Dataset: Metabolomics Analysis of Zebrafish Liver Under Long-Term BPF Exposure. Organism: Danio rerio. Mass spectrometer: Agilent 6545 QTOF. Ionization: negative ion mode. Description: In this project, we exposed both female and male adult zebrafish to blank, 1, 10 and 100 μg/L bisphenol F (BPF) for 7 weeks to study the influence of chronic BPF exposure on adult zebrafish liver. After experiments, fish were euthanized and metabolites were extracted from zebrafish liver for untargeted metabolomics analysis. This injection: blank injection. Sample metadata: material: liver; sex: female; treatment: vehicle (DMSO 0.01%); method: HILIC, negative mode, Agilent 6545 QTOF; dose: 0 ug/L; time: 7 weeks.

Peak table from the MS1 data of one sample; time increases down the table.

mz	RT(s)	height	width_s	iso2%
103.0	18	2.4e2	7	-
101.0	39	3.5e2	10	-
279.9	40	3.9e2	13	-
210.9	41	4.2e2	16	-
238.1	43	3.4e2	17	-
411.1	44	3.7e2	15	-
150.0	44	3.6e2	13	-
175.0	46	3.2e2	10	-
256.2	48	4.3e2	12	-
202.0	48	3.2e2	15	-
116.9	48	2.7e2	10	-
338.9	49	4.5e2	16	-
475.8	49	3.7e2	12	-
292.9	49	3.2e2	15	-
173.0	49	3.1e2	8	-
239.1	49	2.9e2	7	-
473.8	49	2.7e2	11	-
101.1	53	3.9e2	6	-
524.3	57	4.6e2	6	-
383.4	57	3.9e2	4	-
370.0	58	4.5e2	4	-
298.0	58	4.3e2	7	-
527.3	58	4.2e2	7	-
381.3	58	4.0e2	4	-
354.2	58	4.0e2	4	-
360.2	58	3.9e2	4	-
125.9	59	4.5e2	11	-
820.5	59	3.6e2	5	-
369.3	59	2.9e2	4	-
621.4	60	4.2e2	7	-
871.5	60	4.2e2	6	-
101.1	60	3.9e2	7	-
424.2	60	3.8e2	4	-
740.4	60	3.5e2	6	-
555.3	61	4.3e2	5	-
897.6	61	3.5e2	6	-
348.2	62	3.7e2	6	-
251.2	62	3.5e2	5	-
810.5	62	2.8e2	7	-
742.5	63	3.5e2	4	-
334.1	63	3.4e2	7	-
812.5	63	3.3e2	5	-
966.0	63	2.5e2	5	-
874.6	64	3.6e2	4	-
501.3	65	4.5e2	13	-
838.5	65	4.4e2	8	-
862.5	65	4.0e2	8	-
183.0	69	4.4e2	17	-
361.2	70	4.5e2	4	-
332.1	74	2.9e2	13	-
378.2	77	3.9e2	7	-
101.1	77	3.5e2	20	-
173.1	79	3.2e2	4	-
140.1	80	4.0e2	10	-
173.0	80	3.3e2	9	-
339.1	81	4.4e2	30	-
346.9	81	3.3e2	14	-
562.9	87	4.6e2	20	-
107.9	87	3.5e2	28	-
784.2	87	2.9e2	9	-
584.4	87	2.4e2	6	-
582.3	88	3.5e2	8	-
194.9	90	3.3e2	11	-
196.9	90	3.1e2	10	-
232.9	92	2.9e2	12	-
109.0	95	4.3e2	14	-
75.0	96	2.6e2	8	-
284.3	97	3.7e2	13	-
139.0	97	3.7e2	11	-
150.0	98	4.1e2	28	-
257.9	100	4.2e2	5	-
966.0	100	3.5e2	21	-
129.1	100	3.1e2	6	-
842.6	101	2.6e2	7	-
834.5	102	4.5e2	10	-
850.6	102	4.4e2	11	-
819.6	102	3.8e2	7	-
265.1	103	3.8e2	17	-
844.6	103	3.5e2	7	-
763.6	105	2.7e2	5	-
731.3	106	3.4e2	6	-
381.2	109	2.9e2	7	-
125.9	111	3.9e2	59	-
173.1	111	2.5e2	9	-
143.1	112	4.5e2	7	-
123.9	113	4.6e2	154	-
519.3	114	4.4e2	6	-
256.2	114	4.1e2	17	-
89.0	117	2.7e2	7	-
256.2	121	4.2e2	10	-
101.0	121	3.9e2	15	-
562.9	124	2.5e2	8	-
411.1	125	3.0e2	17	-
265.1	125	2.6e2	10	-
210.9	126	3.7e2	41	-
180.0	126	3.5e2	7	-
256.2	129	4.5e2	9	-
105.0	130	3.4e2	6	-
445.2	131	4.2e2	10	-
157.1	131	3.8e2	6	-
